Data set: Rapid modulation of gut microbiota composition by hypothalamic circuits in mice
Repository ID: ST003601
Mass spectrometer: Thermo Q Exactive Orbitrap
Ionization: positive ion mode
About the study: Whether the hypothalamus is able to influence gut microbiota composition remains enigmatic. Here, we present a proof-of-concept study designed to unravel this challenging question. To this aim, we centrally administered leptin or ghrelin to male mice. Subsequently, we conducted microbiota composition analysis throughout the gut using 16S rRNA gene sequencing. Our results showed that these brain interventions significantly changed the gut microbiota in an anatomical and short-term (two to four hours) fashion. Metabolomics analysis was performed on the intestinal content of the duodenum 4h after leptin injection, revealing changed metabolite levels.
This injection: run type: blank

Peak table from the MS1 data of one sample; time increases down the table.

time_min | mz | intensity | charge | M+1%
3.03 | 200.128 | 7.0e4 | - | -
3.03 | 114.062 | 5.7e4 | - | -
3.03 | 71.060 | 4.4e4 | - | -
3.03 | 132.097 | 3.4e4 | - | -
3.03 | 112.896 | 2.9e4 | - | -
3.03 | 181.999 | 2.7e4 | - | -
3.03 | 186.087 | 2.5e4 | - | -
3.03 | 124.112 | 2.1e4 | - | -
3.03 | 85.076 | 2.0e4 | - | -
3.09 | 188.084 | 3.5e5 | 1 | 12
3.09 | 80.948 | 2.3e5 | - | -
3.09 | 326.378 | 9.6e4 | - | -
3.09 | 181.899 | 3.0e4 | - | -
3.09 | 400.320 | 3.0e4 | - | -
3.09 | 166.061 | 2.4e4 | - | -
3.09 | 142.061 | 2.0e4 | - | -
3.14 | 162.128 | 2.9e5 | 1 | 13
3.14 | 652.412 | 3.7e4 | - | -
3.14 | 234.077 | 2.4e4 | - | -
3.14 | 61.084 | 2.0e4 | - | -
3.20 | 226.144 | 2.4e5 | - | -
3.20 | 146.096 | 2.9e4 | - | -
3.25 | 184.133 | 1.7e5 | - | -
3.25 | 637.468 | 1.2e5 | 2 | 60
3.25 | 242.284 | 8.7e4 | - | -
3.25 | 114.070 | 5.1e4 | - | -
3.25 | 252.159 | 3.3e4 | - | -
3.25 | 187.087 | 2.1e4 | - | -
3.25 | 308.294 | 2.0e4 | - | -
3.25 | 167.093 | 1.9e4 | - | -
3.25 | 200.139 | 1.7e4 | - | -
3.30 | 76.039 | 4.2e5 | - | -
3.30 | 152.071 | 3.1e5 | - | -
3.30 | 154.123 | 2.3e5 | - | -
3.30 | 240.196 | 1.6e5 | - | -
3.30 | 84.044 | 1.2e5 | - | -
3.30 | 198.149 | 5.3e4 | - | -
3.30 | 168.069 | 4.8e4 | - | -
3.30 | 623.452 | 4.4e4 | 2 | 66
3.30 | 180.077 | 2.6e4 | - | -
3.30 | 115.075 | 2.6e4 | - | -
3.30 | 149.071 | 2.5e4 | - | -
3.30 | 146.060 | 2.0e4 | - | -
3.36 | 102.066 | 1.3e5 | - | -
3.36 | 242.138 | 6.9e4 | - | -
3.41 | 83.063 | 4.1e5 | - | -
3.41 | 172.089 | 3.1e5 | - | -
3.41 | 83.040 | 2.1e5 | - | -
3.41 | 207.057 | 1.5e5 | - | -
3.41 | 174.086 | 9.2e4 | - | -
3.41 | 166.042 | 8.6e4 | - | -
3.41 | 125.015 | 7.6e4 | - | -
3.41 | 227.175 | 3.5e4 | - | -
3.41 | 234.149 | 3.1e4 | - | -
3.41 | 355.340 | 2.9e4 | - | -
3.41 | 134.106 | 2.4e4 | - | -
3.41 | 137.051 | 2.3e4 | - | -
3.41 | 138.055 | 2.2e4 | - | -
3.41 | 192.077 | 2.2e4 | - | -
3.41 | 157.133 | 2.0e4 | - | -
3.41 | 258.170 | 1.9e4 | - | -
3.46 | 118.068 | 4.1e5 | - | -
3.46 | 368.425 | 2.3e5 | - | -
3.46 | 183.092 | 1.5e4 | - | -
3.52 | 123.941 | 5.2e5 | - | -
3.52 | 98.056 | 4.9e5 | - | -
3.52 | 148.993 | 3.9e5 | - | -
3.52 | 136.112 | 3.6e5 | - | -
3.52 | 60.081 | 3.3e5 | - | -
3.52 | 178.078 | 1.7e5 | - | -
3.52 | 192.944 | 1.4e5 | - | -
3.52 | 208.918 | 1.3e5 | - | -
3.52 | 139.915 | 1.1e5 | - | -
3.52 | 103.011 | 8.3e4 | - | -
3.52 | 115.083 | 5.8e4 | - | -
3.52 | 114.062 | 5.1e4 | - | -
3.52 | 224.892 | 4.3e4 | - | -
3.52 | 164.967 | 4.2e4 | - | -
3.52 | 207.159 | 2.4e4 | - | -
3.52 | 355.283 | 2.4e4 | - | -
3.52 | 158.081 | 2.2e4 | - | -
3.57 | 83.081 | 1.7e5 | - | -
3.57 | 82.053 | 7.9e4 | - | -
3.57 | 172.206 | 7.5e4 | - | -
3.57 | 125.939 | 4.3e4 | - | -
3.57 | 118.123 | 2.4e4 | - | -
3.57 | 169.133 | 2.4e4 | - | -
3.63 | 162.128 | 3.7e5 | - | -
3.63 | 79.990 | 3.5e5 | - | -
3.63 | 226.144 | 1.1e5 | - | -
3.63 | 242.150 | 3.1e4 | - | -
3.63 | 390.300 | 3.1e4 | - | -
3.63 | 185.092 | 2.9e4 | - | -
3.63 | 144.988 | 2.2e4 | - | -
3.63 | 99.063 | 2.1e4 | - | -
3.63 | 159.113 | 2.1e4 | - | -
3.63 | 171.113 | 2.1e4 | - | -
3.68 | 188.084 | 2.2e5 | - | -
3.68 | 325.227 | 1.6e5 | - | -
3.68 | 190.081 | 8.8e4 | - | -
3.68 | 158.073 | 6.2e4 | - | -
3.68 | 115.075 | 2.2e4 | - | -
3.73 | 367.238 | 1.8e5 | - | -
3.73 | 220.169 | 6.6e4 | - | -
3.79 | 76.039 | 3.7e5 | - | -
3.79 | 258.279 | 2.6e5 | - | -
3.79 | 214.253 | 2.3e5 | - | -
3.79 | 240.196 | 1.5e5 | - | -
3.79 | 110.060 | 1.2e5 | - | -
3.79 | 659.482 | 7.2e4 | 2 | 68
3.79 | 369.217 | 5.7e4 | - | -
3.79 | 177.077 | 2.6e4 | - | -
3.79 | 61.084 | 2.2e4 | - | -
3.84 | 165.127 | 3.2e5 | - | -
3.84 | 172.089 | 2.1e5 | - | -
3.84 | 174.086 | 6.6e4 | - | -
3.84 | 83.069 | 4.9e4 | - | -
3.84 | 645.465 | 3.5e4 | - | -
3.84 | 117.066 | 2.7e4 | - | -
3.84 | 228.268 | 2.6e4 | - | -
3.84 | 292.227 | 1.8e4 | - | -
3.90 | 206.154 | 4.3e4 | - | -
3.90 | 236.164 | 2.2e4 | - | -
3.90 | 189.102 | 1.9e4 | - | -
3.95 | 178.159 | 2.7e5 | - | -
3.95 | 144.175 | 2.1e5 | - | -
3.95 | 81.042 | 1.2e5 | - | -
3.95 | 262.216 | 5.7e4 | - | -
3.95 | 188.958 | 4.9e4 | - | -
3.95 | 190.957 | 4.2e4 | - | -
3.95 | 234.077 | 2.7e4 | - | -
3.95 | 103.087 | 2.3e4 | - | -
3.95 | 210.112 | 2.2e4 | - | -
4.01 | 76.039 | 4.2e5 | - | -
4.01 | 60.081 | 3.4e5 | - | -
4.01 | 200.237 | 1.3e5 | - | -
4.01 | 236.201 | 1.1e5 | - | -
4.01 | 258.206 | 7.4e4 | - | -
4.01 | 194.154 | 6.9e4 | - | -
4.01 | 238.180 | 5.6e4 | - | -
4.01 | 327.201 | 3.6e4 | - | -
4.01 | 250.179 | 2.5e4 | - | -
4.01 | 146.092 | 2.2e4 | - | -
4.01 | 153.110 | 1.9e4 | - | -
4.06 | 79.990 | 4.6e5 | - | -
4.06 | 136.112 | 2.9e5 | - | -
4.06 | 66.034 | 1.7e5 | - | -
4.06 | 202.180 | 1.5e5 | - | -
4.06 | 196.133 | 1.3e5 | - | -
4.06 | 207.057 | 9.7e4 | - | -
4.06 | 125.015 | 7.6e4 | - | -
4.06 | 82.053 | 7.2e4 | - | -
4.06 | 502.498 | 5.8e4 | 1 | 36
4.06 | 166.131 | 3.9e4 | - | -
4.06 | 180.088 | 3.1e4 | - | -
4.06 | 166.072 | 2.4e4 | - | -
4.06 | 150.066 | 2.2e4 | - | -
4.12 | 123.100 | 3.5e5 | - | -
4.12 | 151.112 | 1.7e5 | - | -
4.12 | 164.143 | 1.5e5 | - | -
4.12 | 84.044 | 1.1e5 | - | -
4.12 | 125.096 | 2.0e4 | - | -
4.12 | 168.113 | 2.0e4 | - | -
4.22 | 147.952 | 3.4e4 | - | -
4.28 | 402.357 | 1.9e5 | - | -
4.28 | 184.108 | 8.1e4 | - | -
4.28 | 122.092 | 5.7e4 | - | -
4.33 | 186.222 | 5.1e5 | 1 | 12
4.33 | 170.154 | 1.1e5 | - | -
4.33 | 262.180 | 4.9e4 | - | -
4.33 | 125.939 | 2.4e4 | - | -
4.33 | 130.065 | 1.8e4 | - | -
4.38 | 194.118 | 3.8e5 | - | -
4.38 | 60.081 | 3.4e5 | - | -
4.38 | 83.081 | 1.8e5 | - | -
4.38 | 224.164 | 6.0e4 | - | -
4.38 | 159.069 | 4.3e4 | - | -
4.38 | 212.164 | 3.4e4 | - | -
4.38 | 135.092 | 2.6e4 | - | -
4.44 | 186.149 | 1.3e5 | - | -
4.44 | 121.040 | 6.7e4 | - | -
4.44 | 681.493 | 5.5e4 | 2 | 65
4.44 | 83.070 | 4.3e4 | - | -
4.44 | 179.040 | 3.1e4 | - | -
4.44 | 158.081 | 2.3e4 | - | -
4.55 | 94.053 | 4.5e5 | - | -
4.55 | 240.196 | 3.7e5 | 1 | 15
4.55 | 61.040 | 2.4e5 | - | -
4.55 | 208.169 | 1.5e5 | - | -
4.55 | 84.044 | 1.2e5 | - | -
4.55 | 159.028 | 1.1e5 | - | -
4.55 | 254.211 | 8.2e4 | - | -
4.55 | 252.170 | 7.7e4 | - | -
4.55 | 145.108 | 5.3e4 | - | -
4.55 | 114.062 | 4.7e4 | - | -
4.55 | 137.050 | 2.7e4 | - | -
4.55 | 156.175 | 2.3e4 | - | -
4.55 | 209.165 | 2.2e4 | - | -
4.55 | 80.033 | 2.1e4 | - | -
4.55 | 224.185 | 2.1e4 | - | -
